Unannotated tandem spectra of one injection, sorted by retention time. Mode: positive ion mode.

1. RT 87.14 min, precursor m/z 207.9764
strong (>30%): 207.9763
weak (<5%): 99.0534 117.1544 148.1128 166.0866 185.2244 186.9797 190.1227 190.1587

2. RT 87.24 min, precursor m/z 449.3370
strong (>30%): 291.1400 431.3927
medium (5-30%): 99.0880 141.1359 142.1633 179.1483 289.2308 290.3495 308.3510 309.3548 343.2187 389.3605 391.3207 405.1682 407.2348 413.4198 432.3210
weak (<5%): 288.0830 319.2952 335.2061 363.1369 365.0448 367.1612 387.4100 392.3736 403.4057 414.2744 440.9979

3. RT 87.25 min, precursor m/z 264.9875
strong (>30%): 222.9769 223.9782 264.9870
medium (5-30%): 221.9930 224.9789

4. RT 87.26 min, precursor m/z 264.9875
strong (>30%): 132.0196 133.1521 247.2812
medium (5-30%): 137.1339 151.1529 153.1429 163.1686 177.1548 179.1373 181.1448 187.2163 189.2175 205.1890 207.2145 219.2557 220.2556 246.1747
weak (<5%): 123.1152 146.1449 191.2047 203.1511 221.9821 242.0529 248.2572

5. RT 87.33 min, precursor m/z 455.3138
strong (>30%): 371.2351 395.2989 437.4038
medium (5-30%): 195.1721 213.1466 265.2298 281.2197 295.2641 307.2542 315.2932 318.1534 325.2837 343.3604 367.1808 368.3140 370.1501 373.1614 381.3792 396.1929 397.3598 398.3844 410.3836 414.0939 419.8574 438.4431 446.8545 447.4691
weak (<5%): 251.2539

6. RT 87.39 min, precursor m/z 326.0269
strong (>30%): 266.0674 267.0456 308.2619
medium (5-30%): 251.1426 268.0626 284.2970 307.3564 309.3077
weak (<5%): 182.1051 200.1004 210.1765 240.9675 269.2754 273.1707 290.2861

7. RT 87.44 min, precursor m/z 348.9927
strong (>30%): 177.1142 195.1454 231.1067 287.9745 289.1734 307.1937 330.3260 340.8907
medium (5-30%): 83.9825 95.0905 97.0998 202.2417 235.1751 241.2210 247.1676 249.2456 260.0256 261.2368 271.3017 279.0247 285.1747 291.2462 292.1885 302.3768 303.2657 305.1332 306.1902 310.8666

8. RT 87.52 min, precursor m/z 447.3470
strong (>30%): 141.0284 289.0915 307.1796
medium (5-30%): 85.0358 99.0075 148.9476
weak (<5%): 429.3001 431.2270

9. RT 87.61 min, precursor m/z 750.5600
strong (>30%): 184.0684 626.7140 732.6216
medium (5-30%): 185.1258 305.2336 364.3112 387.4095 390.4521 392.3364 465.5679 479.4551 530.4427 567.4337 605.7304 609.9494 619.5997 632.7746 642.7026 645.7372 663.4648 665.4374 676.7297 690.6030 693.6679 714.5287 715.8748 733.7285 736.7144

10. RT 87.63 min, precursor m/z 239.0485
strong (>30%): 179.0896 221.2105
medium (5-30%): 133.0460 151.1373 177.1125 178.1305 181.0637 193.2134 197.1033
weak (<5%): 140.1350 142.1882 196.1918

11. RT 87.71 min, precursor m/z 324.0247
strong (>30%): 264.0659 265.0570 266.1880 306.2959
medium (5-30%): 179.1037 179.9772 207.1223 222.0455 235.2050 260.2933 261.0900 263.1139 278.2705 282.1931 288.3142 291.9598 305.3624 307.3178
weak (<5%): 83.0846 95.0344 170.9297 181.1430 210.1437 237.1497 240.2128 250.1861 267.3168 294.2803

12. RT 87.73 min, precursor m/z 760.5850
strong (>30%): 183.9669
medium (5-30%): 742.6825 743.5070

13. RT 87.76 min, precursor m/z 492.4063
strong (>30%): 432.3282 447.5226 474.4439 475.4976
medium (5-30%): 139.0599 150.8741 164.1023 179.0463 239.1961 292.2877 306.2998 345.9372 350.1941 407.2699 408.3026 415.4060 418.3736 430.3967 433.6581 434.3911 435.4842 446.1731 450.6681 456.4424 463.2926 464.6617 467.0384 484.1913

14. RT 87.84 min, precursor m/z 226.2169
strong (>30%): 166.1793 208.2595
medium (5-30%): 86.0996 100.0554 123.0178 141.1244 153.1808 155.1809 164.0489 167.1302 169.1023 170.0740 180.1073 181.1324 184.9527 198.2321 209.2223
weak (<5%): 95.0865 140.1383 150.0559

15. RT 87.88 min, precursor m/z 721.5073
strong (>30%): 184.0570 703.7516
medium (5-30%): 291.0276 409.1304 411.1484 462.4528 464.3840 492.5294 505.2977 521.4374 534.4410 551.6704 559.5864 574.9194 579.5145 597.6512 605.0056 617.3762 643.9358 656.9714 660.7805 661.5231 662.5576 678.1782 685.3481 702.7224 704.7693 705.6160

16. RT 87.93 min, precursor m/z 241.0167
strong (>30%): 180.9784 181.9930 223.1758
medium (5-30%): 86.0857 195.2474 199.1935 205.1754 222.2186 224.1504
weak (<5%): 129.1609 157.1536 171.2091 183.0981 200.0155

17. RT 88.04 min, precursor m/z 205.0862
strong (>30%): 108.9038 162.9971
medium (5-30%): 97.9216 162.1270 163.0130

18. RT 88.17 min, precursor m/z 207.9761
strong (>30%): 207.9764
weak (<5%): 104.9654 166.0865 190.1227 190.1593 191.0260 206.1781

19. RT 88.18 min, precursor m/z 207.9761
strong (>30%): 150.0638 166.9406 191.0522
medium (5-30%): 123.0315 136.1721 148.0658 162.0158 165.0330 166.0793 189.1886 190.2451

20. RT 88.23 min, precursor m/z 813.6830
strong (>30%): 184.0139 795.7364
medium (5-30%): 728.5599 753.8021 754.6749 755.7565
weak (<5%): 185.0106 543.6367 558.5237 560.6626 655.6759 751.8135 756.5571 796.6937

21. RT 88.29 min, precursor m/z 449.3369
strong (>30%): 290.2125 291.2322 431.4198
medium (5-30%): 85.0534 86.0474 99.1013 141.1376 142.1448 179.0223 211.0930 249.2113 284.2156 289.1174 308.2699 309.2724 343.1413 361.3769 364.1766 375.3837 389.2232 391.2296 393.3170 405.1688 440.4075
weak (<5%): 169.1736 261.0577 351.3623 407.3122

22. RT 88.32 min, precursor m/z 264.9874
strong (>30%): 222.9771 223.9783 264.9873
medium (5-30%): 221.9932 224.9792

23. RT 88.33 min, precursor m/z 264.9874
strong (>30%): 132.0460 133.1378 181.2032 247.2244
medium (5-30%): 123.1464 134.1570 137.0478 147.0761 148.9473 155.0906 177.1094 204.9594 206.7830 209.1941 219.0895 221.1073 221.9988 223.0824 229.1705 248.1427
weak (<5%): 109.0631 164.9640 167.1996 183.0209 191.1477 192.1464 206.0674 237.1319

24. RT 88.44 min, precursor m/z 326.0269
strong (>30%): 266.0226 267.0010 308.2432
medium (5-30%): 181.9972 263.2629 268.1333 284.1026 290.3121 307.3386 309.2380
weak (<5%): 181.0465 212.0937 222.1427 225.2421 241.0669 253.1728

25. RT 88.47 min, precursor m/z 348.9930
strong (>30%): 109.1001 158.8031 179.9698 240.9995 288.9825 331.2561

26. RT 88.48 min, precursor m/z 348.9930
strong (>30%): 289.2277 331.2603
medium (5-30%): 86.1120 108.9480 111.0380 163.1296 193.0658 195.2009 210.2519 217.1788 248.1679 253.1995 257.1696 261.1327 263.2497 267.0709 274.0861 280.3360 285.7393 288.0263 291.2307 292.0006 302.2345 303.1605 306.1474 306.9451
weak (<5%): 199.2560 332.0813

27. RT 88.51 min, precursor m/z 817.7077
strong (>30%): 183.9607 184.9641
medium (5-30%): 185.9875 685.5979 686.5909 729.4197 758.6496 773.5430 799.7866 800.7039
weak (<5%): 693.7186 698.3376 732.1182 757.7247 759.5925 781.8792

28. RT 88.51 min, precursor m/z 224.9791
strong (>30%): 224.9790
medium (5-30%): 166.9574
weak (<5%): 105.0336 108.9040 138.0006 138.9843 162.0006 164.9221 166.9783 179.0273 183.0072 183.1127 184.9688 196.9667 207.1491 207.9753

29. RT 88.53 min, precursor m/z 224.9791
strong (>30%): 179.0287 207.1355
medium (5-30%): 113.0402 124.0400 137.8865 144.9456 165.0476 168.1461 183.0270 184.0305 197.0191 206.2261
weak (<5%): 109.0637 123.1006 141.0837 149.1018 208.0541

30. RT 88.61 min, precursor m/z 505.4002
strong (>30%): 487.4430 488.4424
medium (5-30%): 178.9731 191.1435 227.1924 281.1100 347.3197 362.9485 388.1953 390.3887 391.3815 399.1438 420.9130 423.1819 429.4113 445.2707 446.3983 447.1835 449.4173 459.5584 463.3862 469.4700 495.8209 496.7478 497.5244
weak (<5%): 123.0908 399.9290 411.2819

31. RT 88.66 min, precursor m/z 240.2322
strong (>30%): 180.0664 180.9985 181.9856
medium (5-30%): 100.0469 152.1954 155.1219 170.1375 178.0766 179.0781 194.2090 196.1604 198.1186 222.2670 223.2346
weak (<5%): 116.0862 199.0851 205.2420 206.2291

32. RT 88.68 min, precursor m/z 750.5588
strong (>30%): 184.0213 626.6564 732.5653
medium (5-30%): 185.0536 349.2328 361.3347 364.4250 387.2673 390.3580 392.3658 406.2207 462.0901 465.0004 507.8386 528.0129 567.5244 607.5553 644.4331 662.3548 663.5562 665.3437 690.5911 692.6971 707.5662 716.0397 733.7149 741.1882 742.2148

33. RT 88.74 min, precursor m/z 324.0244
strong (>30%): 264.0034 264.9875
medium (5-30%): 222.9770

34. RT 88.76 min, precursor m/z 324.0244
strong (>30%): 263.9313 265.1194 306.1862
medium (5-30%): 109.0672 138.9747 161.0360 164.2103 167.1984 179.0339 179.9948 181.0348 209.9690 235.1665 238.9395 261.2072 266.1379 267.1006 278.3160 281.0063 282.2061 288.2093 296.2850 305.3073 307.3331 315.3380
weak (<5%): 155.0322 236.1638 289.0159

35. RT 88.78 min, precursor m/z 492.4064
strong (>30%): 407.1453 434.4107 447.5246 474.4561 475.5414
medium (5-30%): 196.1399 223.2425 240.2206 270.1930 290.3172 291.3250 313.3236 327.3687 342.3658 352.3426 375.3897 391.2963 407.8521 410.3426 419.4003 432.3291 435.2832 449.0231 449.9350 456.8719 457.5218 464.8007 484.2273

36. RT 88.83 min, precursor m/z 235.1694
strong (>30%): 118.0605
medium (5-30%): 179.2128 193.0836 217.2095
weak (<5%): 207.1507

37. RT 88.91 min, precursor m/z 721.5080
strong (>30%): 184.0925 462.3774 595.5809 636.5753 639.5657 661.7469 703.5767 704.6714
medium (5-30%): 185.0343 351.4333 445.3549 447.3939 504.5098 568.7907 599.6133 637.2906 640.5175 663.5669 667.6879 675.3784 677.3903 679.6269 684.7795 685.7726 689.6603 692.6066 705.5981 712.7818

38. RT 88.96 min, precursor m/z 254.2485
strong (>30%): 236.2518 237.2139
medium (5-30%): 86.1003 100.0796 123.1241 138.1039 150.1368 152.0681 164.0144 166.1114 167.2082 186.9448 193.1478 194.1416 195.1228 196.1846 208.2165 209.1367 212.1285 213.1956 217.9959 219.2455 226.1677
weak (<5%): 109.0047 138.8461 154.1568 181.0632 198.0342

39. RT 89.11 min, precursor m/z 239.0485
strong (>30%): 178.9542 221.2396
medium (5-30%): 133.1443 181.0414 193.1284 195.0876 196.0743 197.0429 203.1541
weak (<5%): 69.0299 81.0968 89.0954 123.0573 151.0777 161.0366 162.9884 165.1126 178.0729 182.0765 211.2146 222.1917

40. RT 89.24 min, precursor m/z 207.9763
strong (>30%): 207.9763
weak (<5%): 114.0234 155.8083 166.0862 166.1218 186.1778 190.1211 190.1577

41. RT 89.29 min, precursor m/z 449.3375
strong (>30%): 93.0605 106.9336 109.0992 135.1159 135.1221 149.0227 150.0279 152.8326 176.0480 178.9547 179.0280 223.2508 252.2404 287.6898 340.1773 360.2517 391.2295

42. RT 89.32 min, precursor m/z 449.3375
strong (>30%): 141.0667 142.0542 290.1039 291.0990 389.3055 391.3138 431.4161 449.3432
medium (5-30%): 85.0479 98.9551 100.0918 143.1448 167.0749 178.9811 181.0355 225.2305 306.9893 308.1788 309.1800 377.2488 390.2874 405.2529 407.3989 419.3739 421.4578 432.4116 433.0854 440.8212

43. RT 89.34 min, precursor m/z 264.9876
strong (>30%): 222.9771 223.9784 264.9872
medium (5-30%): 221.9932 224.9792

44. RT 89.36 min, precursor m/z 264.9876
strong (>30%): 132.0812 133.1248 247.1706
medium (5-30%): 109.1481 137.1612 147.1655 169.1129 177.1579 181.0650 191.1028 204.2009 205.0403 206.0576 218.9618 222.9564
weak (<5%): 82.9240 113.0040 135.0729 148.0862 179.0179 187.1541 219.9273 248.1201

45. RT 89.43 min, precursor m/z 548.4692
strong (>30%): 489.4268 530.4944 531.4832
medium (5-30%): 221.0390 251.2426 277.3377 285.8487 289.0245 305.2139 306.2278 335.2195 377.4054 414.4611 418.4063 435.1339 449.4105 461.3044 463.3620 474.9691 487.8864 488.7758 490.5058 491.4183 505.6172 506.6136 513.5126 532.4443 540.1104

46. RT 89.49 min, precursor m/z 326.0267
strong (>30%): 265.9894 267.0488 308.2802
medium (5-30%): 264.3109 268.1077 269.7986 284.2202 307.3564 309.3199
weak (<5%): 133.0077 167.0927 182.0843 200.0493 227.2707 291.3045

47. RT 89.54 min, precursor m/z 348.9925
strong (>30%): 109.1015 112.0752 133.0878 160.9714 168.9889 172.7852 207.9675 221.2358 233.0458 280.7621 288.9832

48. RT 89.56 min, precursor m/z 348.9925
strong (>30%): 289.1502 331.2815
medium (5-30%): 86.0830 88.9996 99.1104 123.1313 151.0941 163.0101 195.0923 220.1981 221.2480 233.1376 235.1945 249.1403 261.1228 267.0289 279.2688 291.1822 304.2102 330.3774 332.1244
weak (<5%): 112.1439 207.1223 214.2165 241.0181 295.3546

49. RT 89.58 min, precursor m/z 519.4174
strong (>30%): 461.2945 501.5711 502.5666
medium (5-30%): 179.1808 193.1487 195.1186 283.3314 319.2531 327.2068 333.0558 403.3044 423.5090 431.4787 434.1927 435.4595 445.4333 459.3502 460.2591 463.1885 471.5438 473.2552 475.3853 479.1164 483.6645 511.3258
weak (<5%): 249.1925 361.3754 379.4374

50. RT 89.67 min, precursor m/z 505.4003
strong (>30%): 447.3139 487.4800 488.4680 497.2834
medium (5-30%): 150.9707 233.1953 251.2905 271.2163 281.2236 287.1390 291.2835 327.1788 341.1632 363.2777 379.3028 389.3775 391.3770 393.3089 416.4023 420.2995 421.1006 431.3724 443.4420 445.2020 446.2337 448.4846 461.3725 469.3387

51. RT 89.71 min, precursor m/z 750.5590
strong (>30%): 183.9948 626.7126 690.3300 732.6443 733.9197
medium (5-30%): 188.9539 227.2701 295.6932 364.3393 387.2922 409.3585 479.5223 522.5524 535.9521 609.5314 613.7744 619.6455 627.7929 628.8060 639.6611 665.6375 670.2276 690.9609 691.5956 692.6135 708.0411 714.5729 741.3880

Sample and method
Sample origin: Homo sapiens
Acquired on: LTQ Orbitrap Velos
Study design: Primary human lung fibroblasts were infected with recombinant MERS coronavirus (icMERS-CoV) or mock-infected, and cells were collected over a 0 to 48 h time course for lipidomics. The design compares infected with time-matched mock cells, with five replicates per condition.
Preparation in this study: MPLEx chloroform/methanol extraction of cells; lipid (organic) phase dried and analysed by LC-MS/MS on an LTQ Orbitrap Velos, HSS T3 column, positive mode.
Material: primary lung fibroblasts
Time: 12 h
Treatment: icMERS-CoV infection
Method: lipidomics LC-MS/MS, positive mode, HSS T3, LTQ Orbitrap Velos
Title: Primary human fibroblasts lipidome response to an icMERS coronavirus
Repository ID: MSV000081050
